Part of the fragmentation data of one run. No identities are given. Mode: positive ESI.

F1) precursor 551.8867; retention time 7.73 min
```
525.3494:100
117.0946:54
389.2202:40
175.1345:35
505.3023:32
505.3325:28
447.2576:25
331.2148:25
429.2403:19
233.1769:19
117.0572:18
517.2886:18
525.8457:18
```

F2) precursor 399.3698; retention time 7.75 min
```
135.1203:100
95.0895:94
215.1834:86
159.1177:62
133.1022:60
149.1358:59
175.1529:59
399.3659:59
147.1221:56
163.1495:56
109.1041:50
203.1868:50
201.1640:44
93.0744:43
119.0902:42
123.0464:42
161.1378:42
189.1693:41
229.1955:41
131.0935:40
145.1057:38
107.0891:36
```

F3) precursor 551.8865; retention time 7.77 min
```
525.3549:100
505.2966:44
549.3362:44
157.1275:42
131.0741:38
255.1596:31
```

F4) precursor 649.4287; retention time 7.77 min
```
335.2572:100
131.0736:54
613.9029:30
117.0953:24
336.2571:23
613.4031:20
175.1393:20
279.2363:12
103.0802:10
157.1261:10
647.4319:10
614.4136:10
620.4210:9
81.0354:8
133.0915:8
201.1010:7
255.1593:7
186.1271:7
99.0853:6
157.1066:6
646.4540:6
233.1747:6
```

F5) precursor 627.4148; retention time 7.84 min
```
117.0949:100
175.1358:90
598.4019:77
361.1856:76
419.2271:65
535.3107:54
593.3508:54
233.1784:51
99.0852:49
313.1990:46
477.2635:46
157.1244:45
103.0432:45
87.0493:45
186.1275:42
331.2154:42
598.8989:37
147.0690:36
389.2535:34
536.3154:31
255.1588:28
303.1429:26
```

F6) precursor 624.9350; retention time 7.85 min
```
622.0292:100
117.0949:36
175.1362:27
361.1862:21
623.0334:19
477.2685:15
598.8968:14
419.2252:14
598.3969:13
540.0040:12
389.2482:12
621.4167:12
535.3047:12
233.1781:11
147.0689:11
157.1237:10
331.2190:10
313.2000:9
593.3535:9
131.0733:8
186.1255:8
81.0358:7
```

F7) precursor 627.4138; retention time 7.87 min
```
117.0958:100
175.1351:75
419.2250:58
593.3522:58
477.2705:53
535.3115:45
598.3951:44
115.0800:42
361.1842:41
147.0712:39
447.2946:33
233.1829:29
313.2011:28
99.0839:27
371.2415:26
108.0916:26
389.2529:24
157.1269:24
331.2019:21
303.1424:20
186.1319:20
317.1821:19
```

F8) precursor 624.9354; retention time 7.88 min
```
622.0286:100
175.1356:18
623.0364:17
117.0949:11
419.2303:11
621.4135:10
540.0048:9
477.2650:9
147.0687:8
593.3551:8
477.9924:7
233.1780:7
103.0443:7
621.9197:6
598.3996:6
361.1884:6
108.0898:5
157.1063:5
598.9045:5
389.2496:5
535.3071:5
279.2341:5
```

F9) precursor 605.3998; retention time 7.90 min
```
165.0932:100
117.0944:91
549.3250:65
99.0860:59
175.1378:58
603.4094:51
375.2007:49
313.1995:47
576.8768:47
576.3892:46
491.2819:37
433.2359:37
108.0904:35
317.1552:30
569.3836:29
389.2536:29
103.0430:29
577.3925:25
603.3296:24
447.2986:23
233.1684:22
```

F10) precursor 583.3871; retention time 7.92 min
```
554.3752:100
389.2144:74
117.0944:67
447.2617:65
145.0893:63
555.3755:60
563.3417:55
175.1365:54
131.0750:53
554.8751:53
117.0601:51
331.1744:49
339.2932:44
157.1252:42
99.0846:40
506.2962:40
157.1079:40
389.2539:38
505.3128:34
255.1567:31
233.1784:28
186.1325:28
```

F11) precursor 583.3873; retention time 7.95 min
```
554.3801:100
554.8796:84
389.2179:78
117.0578:68
447.2635:68
117.0955:58
331.2141:54
505.2984:53
175.1336:50
313.2040:37
563.3386:37
145.0915:35
87.0468:31
131.0734:30
339.2895:29
389.2543:29
371.2413:29
233.1745:24
371.2104:24
545.3642:23
331.1791:23
115.0787:22
```

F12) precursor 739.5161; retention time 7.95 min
```
737.4875:100
737.9886:72
459.3607:46
263.1421:40
86.1014:31
120.0851:26
116.0750:19
460.3640:14
233.1699:13
117.0946:9
175.1364:9
261.1594:7
346.2747:6
364.2852:6
477.3670:6
264.1450:5
624.4306:4
736.4764:4
186.1275:4
215.1455:4
157.1257:4
115.0805:3
```

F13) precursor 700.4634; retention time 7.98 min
```
117.0947:100
175.1358:73
233.1799:49
389.2542:40
313.2007:36
157.1273:36
623.3641:35
157.1099:33
449.2403:30
681.4109:29
391.1959:28
158.0778:27
671.4412:26
131.0748:26
507.2755:24
565.3261:23
115.0789:23
103.0421:22
99.0854:20
333.1507:20
186.1277:20
671.9572:18
```

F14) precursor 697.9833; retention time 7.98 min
```
117.0943:100
694.4633:99
175.1364:81
233.1785:56
103.0439:46
694.9680:44
681.4096:42
157.1253:33
186.1273:33
157.1066:31
391.1976:30
389.2537:29
671.4512:26
108.0884:23
87.0504:23
695.4731:21
207.1298:21
565.3236:21
333.1543:21
505.3368:21
313.2006:20
371.2439:20
```

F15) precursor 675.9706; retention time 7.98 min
```
117.0947:100
175.1365:91
103.0441:38
233.1761:32
131.0749:32
405.2134:29
186.1255:24
87.0488:22
579.3322:21
649.9387:21
521.2944:19
157.1068:19
313.1966:18
672.4515:18
672.9492:18
99.0851:18
637.3860:17
108.0907:16
133.0893:16
115.0800:16
649.4341:16
389.2479:16
```

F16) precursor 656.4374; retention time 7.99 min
```
117.0945:100
175.1355:99
233.1777:42
87.0484:37
620.4097:37
419.2279:36
535.3132:35
103.0428:33
313.2035:33
651.3893:31
593.3508:31
627.4174:31
157.1270:28
361.1855:26
389.2499:22
131.0744:22
99.0851:22
477.2631:20
331.2083:18
255.1608:18
172.0940:18
137.1126:17
```

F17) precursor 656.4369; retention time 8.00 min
```
117.0951:100
175.1344:67
535.3072:42
651.3913:39
447.2956:33
99.0844:33
233.1775:32
361.1837:31
627.9194:29
419.2299:26
593.3539:26
389.2537:26
477.2698:24
115.0802:24
87.0482:22
103.0431:20
313.2010:20
627.4232:20
303.1455:19
131.0726:19
108.0904:18
652.3917:16
```

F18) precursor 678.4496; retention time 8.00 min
```
117.0949:100
175.1359:85
463.2514:48
579.3397:46
649.4324:44
103.0417:42
637.3770:39
186.1268:38
389.2543:38
405.2093:36
233.1794:36
131.0754:35
521.2968:33
447.2966:31
313.2031:31
255.1582:28
580.3382:27
331.2118:27
347.1731:27
649.9442:26
87.0489:23
157.1073:22
```

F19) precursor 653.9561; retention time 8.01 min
```
117.0949:100
175.1368:82
651.3914:43
419.2255:40
233.1774:37
477.2672:35
103.0428:35
115.0784:31
361.1873:30
87.0486:29
157.1258:29
535.3079:29
627.4150:29
593.3520:28
389.2517:25
313.2012:24
108.0892:24
157.1066:23
205.1102:23
99.0843:22
627.9261:20
447.2932:20
```

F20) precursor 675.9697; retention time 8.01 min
```
117.0946:100
175.1353:62
672.4517:44
463.2543:30
405.2149:26
649.4309:26
389.2500:26
637.3801:25
103.0432:24
157.1064:20
115.0798:20
233.1779:20
447.2926:19
87.0486:18
521.2963:18
672.9458:17
157.1270:17
579.3376:15
313.1987:15
133.0883:14
347.1690:14
163.1011:13
```

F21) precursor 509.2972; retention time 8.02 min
```
373.2106:100
```

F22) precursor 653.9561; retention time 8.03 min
```
117.0949:100
175.1362:74
627.4230:43
651.4003:42
103.0433:37
361.1879:34
477.2680:31
535.3035:30
389.2507:28
419.2279:28
99.0844:27
115.0796:25
186.1272:24
593.3542:24
233.1762:23
87.0494:21
157.1229:21
627.9217:21
331.2087:19
650.4343:19
447.2904:19
147.0690:18
```

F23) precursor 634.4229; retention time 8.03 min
```
117.0942:100
175.1354:91
433.2396:64
375.2004:58
233.1782:54
313.1990:44
103.0433:42
549.3247:42
605.4095:42
607.3669:39
491.2817:38
447.2961:37
389.2517:36
99.0833:31
605.9124:29
157.1060:28
331.2100:27
131.0716:27
186.1270:24
255.1610:24
631.4620:22
505.3409:21
```

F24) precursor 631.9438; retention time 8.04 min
```
117.0946:100
175.1363:52
605.4092:47
103.0436:45
233.1790:39
375.2013:35
115.0799:34
87.0474:32
157.1245:31
433.2430:31
331.2097:31
389.2530:31
99.0841:29
491.2828:28
605.9023:28
549.3262:26
133.0883:26
607.3611:24
161.0836:23
629.4238:23
186.1289:21
317.1542:20
```

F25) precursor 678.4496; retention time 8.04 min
```
117.0950:100
175.1371:98
131.0725:83
405.2086:50
521.2949:43
233.1788:39
676.4385:36
115.0813:34
675.4365:34
157.1271:32
313.2008:30
347.1707:29
463.2545:28
649.4280:28
291.2240:27
99.0841:26
133.0918:25
637.3822:24
447.2957:22
389.2505:22
157.1059:22
505.3372:22
```

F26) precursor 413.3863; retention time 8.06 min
```
149.0997:100
189.1307:42
150.1023:10
175.1142:10
151.0791:10
190.1324:6
121.1053:5
203.1445:3
174.1067:3
191.1083:3
205.1283:2
95.0897:1
161.0987:1
177.0923:1
152.0828:1
149.0691:1
93.0753:1
177.1314:1
159.0858:1
```

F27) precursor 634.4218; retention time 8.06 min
```
117.0947:100
175.1362:68
607.3681:56
491.2850:52
103.0427:52
549.3246:51
375.1995:47
605.4039:43
433.2381:41
389.2477:33
605.9128:32
233.1755:31
631.4157:29
313.2023:28
255.1585:28
447.2963:28
371.2375:24
577.0510:23
161.0831:20
608.3669:20
331.2054:19
317.1557:19
```

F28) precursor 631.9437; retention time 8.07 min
```
117.0951:100
175.1349:65
103.0432:51
628.4207:50
607.3678:49
233.1774:40
157.1244:35
628.9246:34
491.2886:33
433.2417:32
629.4319:31
605.4061:24
115.0801:22
605.9140:22
87.0474:22
313.1995:21
549.3235:21
630.4282:20
371.2376:20
375.2036:20
331.2154:18
606.4239:17
```

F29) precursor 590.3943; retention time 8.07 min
```
590.3858:100
554.3745:34
131.0733:22
554.8779:18
117.0949:15
587.4060:9
555.3786:8
411.3652:6
533.0154:6
81.0331:6
555.8759:5
313.2029:5
233.1787:5
108.0884:4
175.1338:4
115.0791:3
343.1620:3
447.2939:3
157.1089:3
563.3646:3
587.5554:3
389.2528:3
```

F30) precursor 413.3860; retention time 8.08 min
```
149.0995:100
189.1317:49
150.1017:15
151.0788:11
175.1152:9
190.1336:7
174.1079:5
121.1059:5
203.1450:4
191.1050:3
95.0906:3
380.0584:3
171.1201:2
159.0820:2
338.0878:2
107.0875:2
189.0961:2
```

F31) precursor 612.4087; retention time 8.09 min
```
117.0959:100
583.3963:93
583.8983:57
175.1366:53
447.2565:53
389.2133:52
117.0591:49
233.1771:47
563.3436:46
505.2955:36
115.0807:35
610.3573:32
313.1960:32
609.3669:31
131.0729:30
331.2090:25
99.0852:21
279.2379:21
157.1035:20
389.2539:20
609.3256:20
331.1824:20
```

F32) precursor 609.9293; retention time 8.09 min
```
175.1352:100
117.0947:95
583.3964:81
583.8967:77
389.2178:63
117.0587:63
447.2601:48
563.3388:46
326.2152:46
505.3089:42
607.4060:35
606.4037:35
108.0906:30
608.3789:27
331.1784:25
157.1061:24
255.1586:23
325.2105:22
429.2755:22
584.3960:22
186.1257:22
87.0508:21
```

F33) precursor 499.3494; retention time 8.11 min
```
497.3611:100
496.3617:28
481.3334:18
479.3265:12
482.3209:7
133.0904:5
276.1725:5
87.0509:4
483.3461:4
496.2768:4
177.0936:4
274.0750:4
279.0816:4
484.3173:4
277.0731:4
```

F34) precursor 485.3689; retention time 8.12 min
```
483.3809:100
321.2787:18
482.3701:10
322.2834:4
482.2612:3
399.3215:3
483.2722:2
331.2613:2
321.2381:1
```

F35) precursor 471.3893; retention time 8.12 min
```
469.3679:100
469.3363:76
469.2993:58
468.3629:46
118.1257:43
197.0815:40
165.0926:39
135.1220:30
```

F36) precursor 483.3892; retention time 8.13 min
```
481.3653:100
321.2784:24
481.2582:21
480.3316:12
453.3689:7
165.0945:5
399.3260:5
451.3486:4
331.2617:4
322.2805:4
465.3694:3
187.0415:3
454.3749:2
400.3267:2
329.2472:2
452.3596:1
```

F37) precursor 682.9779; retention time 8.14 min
```
117.0949:100
175.1366:95
103.0427:43
233.1780:42
593.3502:38
477.2654:37
361.1839:33
389.2552:33
205.1113:28
651.3990:27
157.1251:27
535.3109:27
419.2259:24
331.2100:24
157.1070:24
313.2000:21
447.2925:21
679.4603:21
656.4412:21
186.1261:20
115.0792:20
656.9395:18
```

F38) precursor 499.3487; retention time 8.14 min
```
499.3423:100
497.3604:46
274.0736:31
496.3482:10
275.0790:9
467.2954:6
479.3402:5
483.3170:5
481.3353:4
480.3330:4
81.0762:4
```

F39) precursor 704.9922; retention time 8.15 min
```
117.0947:100
175.1353:68
701.4651:49
233.1782:43
701.9749:37
695.4202:31
186.1276:30
463.2562:29
108.0893:26
389.2509:25
637.3702:24
157.1237:24
521.2894:23
347.1672:22
103.0422:21
115.0784:21
313.2000:21
99.0844:20
579.3392:19
405.2126:16
505.3321:15
702.4779:15
```

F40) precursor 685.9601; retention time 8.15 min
```
117.0951:100
175.1362:83
593.3527:65
651.3939:57
419.2271:51
103.0432:51
477.2688:50
389.2517:47
447.2933:43
361.1837:42
535.3071:39
157.1064:39
656.4399:38
157.1242:36
233.1782:35
331.2109:35
313.2008:31
99.0852:27
186.1284:26
371.2393:24
429.2850:23
255.1592:22
```

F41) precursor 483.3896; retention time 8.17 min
```
481.3656:100
480.3359:18
481.2539:11
321.2777:11
453.3708:11
454.3765:7
480.2775:6
481.2064:3
187.0389:3
399.3259:3
451.3510:3
409.3101:2
322.2738:2
465.3660:2
```

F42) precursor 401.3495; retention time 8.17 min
```
109.0687:100
97.0694:65
383.3322:35
299.2394:19
123.0842:19
177.1305:11
147.1201:11
149.1354:10
109.1048:10
135.1207:10
384.3354:10
95.0901:9
365.3219:9
159.1199:9
271.2079:8
161.1353:8
81.0750:8
110.0719:8
121.1050:8
133.1043:7
175.1507:7
145.1048:7
```

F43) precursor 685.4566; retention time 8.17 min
```
117.0953:100
175.1362:54
389.2526:31
447.2957:31
131.0731:31
419.2275:31
651.3926:30
233.1763:28
593.3509:28
157.1058:27
361.1833:27
477.2697:25
103.0417:23
186.1269:22
313.2012:22
535.3067:20
157.1256:19
87.0483:18
255.1558:17
656.4401:17
177.1199:15
625.7411:13
```

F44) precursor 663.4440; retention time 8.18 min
```
117.0944:100
661.4587:83
175.1357:67
634.4295:58
389.2506:57
433.2399:45
549.3270:45
233.1779:42
607.3646:40
313.1999:39
131.0748:37
375.2006:37
447.2961:35
157.1229:34
186.1272:34
491.2837:32
103.0438:31
87.0469:30
331.2098:29
157.1071:29
371.2359:28
660.4443:27
```

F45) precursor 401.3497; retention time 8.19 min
```
109.0689:100
97.0692:63
383.3330:20
123.0843:16
299.2393:13
95.0900:9
147.1200:8
110.0724:8
159.1205:8
121.1051:8
161.1363:8
133.1053:8
135.1207:8
149.1362:8
177.1306:8
365.3214:7
107.0892:7
163.1153:7
109.1048:6
384.3368:6
145.1049:6
81.0748:6
```

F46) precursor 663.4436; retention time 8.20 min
```
117.0952:100
660.4317:69
661.4568:58
175.1335:55
661.3634:47
660.0844:40
131.0722:32
103.0419:30
115.0793:28
491.2820:28
607.3668:27
447.2920:27
233.1792:26
660.7543:26
433.2434:25
549.3256:25
313.1995:24
99.0851:24
634.4264:23
375.1994:22
389.2610:19
371.2452:18
```

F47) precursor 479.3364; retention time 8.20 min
```
107.0892:100
461.3167:91
477.3036:82
299.0615:72
135.1215:63
149.1395:61
477.3360:61
161.1348:56
```

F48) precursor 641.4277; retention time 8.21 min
```
641.4188:100
117.0948:6
612.4132:4
447.2561:4
175.1374:3
389.2161:3
563.3438:3
389.2544:3
621.3876:3
505.3042:3
313.2022:2
331.2156:2
447.2972:2
117.0568:2
233.1780:2
612.9216:2
613.4156:1
115.0799:1
89.0640:1
157.1251:1
99.0849:1
87.0492:1
```

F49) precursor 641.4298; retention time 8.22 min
```
117.0944:100
612.4158:94
612.9161:74
117.0598:65
447.2603:58
563.3447:57
175.1365:54
389.2152:53
389.2513:46
621.3826:45
505.3051:44
447.2923:42
157.1260:39
233.1780:36
331.2113:35
448.2607:29
613.4216:29
99.0852:28
313.2039:27
186.1284:27
175.0990:26
331.1736:25
```

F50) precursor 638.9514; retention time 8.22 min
```
117.0948:100
175.1355:66
612.4167:62
447.2585:62
563.3391:57
233.1763:56
612.9163:54
505.2949:48
389.2555:47
389.2143:47
621.3856:46
636.0631:43
117.0577:42
581.2394:39
115.0801:37
635.4193:34
87.0477:31
157.1077:30
186.1275:30
313.2001:30
331.2086:26
133.0896:25
```

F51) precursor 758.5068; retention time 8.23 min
```
117.0950:100
175.1372:75
233.1769:50
739.4471:48
157.1249:39
681.4056:38
99.0847:37
623.3627:37
447.2953:36
389.2503:34
157.1082:34
565.3206:33
186.1278:30
103.0435:26
331.2110:26
313.2018:25
158.0776:25
115.0791:25
505.3318:24
449.2359:23
507.2830:22
215.1486:22
```

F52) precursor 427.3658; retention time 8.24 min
```
165.0942:100
205.1249:15
149.0992:14
177.0939:13
166.0976:11
191.1098:11
203.1103:10
163.1148:10
219.1405:7
137.0995:6
109.1042:5
189.0930:5
69.0755:4
190.1010:4
95.0909:4
175.1163:4
81.0737:4
151.0810:4
187.1148:3
121.1037:3
135.0841:3
139.0781:3
```

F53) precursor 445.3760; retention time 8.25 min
```
165.0943:100
177.0932:22
205.1267:19
191.1098:14
149.0997:14
166.0981:14
203.1099:12
231.1439:10
163.1154:8
443.3387:8
427.3580:8
145.1028:7
109.1052:7
97.0681:7
175.1125:7
206.1284:6
83.0900:6
189.0924:6
443.2832:5
137.1358:5
203.1496:5
217.1293:5
```

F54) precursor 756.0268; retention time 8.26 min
```
752.5042:100
175.1359:84
117.0949:78
753.0074:52
752.0028:37
233.1778:36
447.2935:31
753.4965:30
389.2536:30
157.1247:26
186.1286:25
623.3643:22
103.0442:21
215.1515:20
739.4487:20
313.2005:19
681.4034:19
115.0790:19
131.0745:17
99.0845:16
505.3378:16
563.3778:14
```

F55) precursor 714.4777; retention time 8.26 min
```
117.0949:100
175.1358:87
186.1271:55
477.2698:53
651.3914:49
593.3517:49
709.4386:48
233.1772:46
447.2929:41
389.2523:41
419.2277:40
103.0427:39
157.1067:35
361.1862:35
157.1250:30
205.1105:28
99.0858:26
371.2415:24
535.3116:24
710.4379:23
331.2119:22
131.0735:21
```

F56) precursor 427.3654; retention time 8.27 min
```
165.0943:100
149.0999:23
205.1254:16
177.0941:14
166.0947:12
191.1101:12
203.1098:10
175.1155:8
163.1160:8
135.0845:7
137.0988:6
151.0779:6
109.1050:6
123.1189:5
219.1420:5
201.1320:5
159.1199:5
107.0907:5
189.0956:5
95.0877:5
81.0740:5
83.0912:4
```

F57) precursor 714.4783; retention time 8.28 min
```
117.0953:100
175.1364:74
186.1281:54
419.2271:50
389.2514:50
709.4356:49
157.1082:49
593.3547:49
535.3083:47
477.2697:47
651.3951:45
361.1859:42
103.0435:36
447.2929:35
233.1770:35
205.1091:29
505.3344:29
331.2123:28
313.2030:27
115.0791:26
87.0486:25
255.1616:23
```

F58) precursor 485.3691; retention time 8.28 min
```
485.3628:100
483.3813:17
482.3673:4
```

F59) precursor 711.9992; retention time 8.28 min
```
117.0949:100
175.1367:86
709.4445:36
157.1264:36
708.4704:34
419.2260:30
651.3965:29
361.1861:29
593.3502:29
389.2525:29
103.0440:29
233.1758:28
709.1248:27
157.1075:26
708.7904:25
710.4370:25
477.2672:23
535.3048:23
313.1977:22
331.2107:21
115.0792:20
447.2898:18
```

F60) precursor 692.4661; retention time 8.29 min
```
117.0945:100
175.1364:65
491.2845:50
447.2943:47
665.4118:44
433.2419:40
233.1767:37
607.3657:36
389.2520:35
157.1069:32
103.0432:32
157.1244:32
549.3251:28
505.3383:23
313.1997:23
689.4516:23
375.2039:22
186.1269:22
99.0843:20
666.4189:19
563.3753:19
434.2488:17
```

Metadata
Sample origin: Mus musculus
Mass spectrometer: impact
Study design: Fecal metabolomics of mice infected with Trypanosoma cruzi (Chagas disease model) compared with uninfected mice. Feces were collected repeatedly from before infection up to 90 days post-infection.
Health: Chagas disease (infected)
Material: feces
Extract: 50% methanol
Method: LC-MS C18 positive ESI, maXis Impact
Infection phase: post
Latitude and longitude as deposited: 32.84 N, 117.26 W
Time: day 90 post-infection
Treatment: Trypanosoma cruzi infection (CL+Luc)
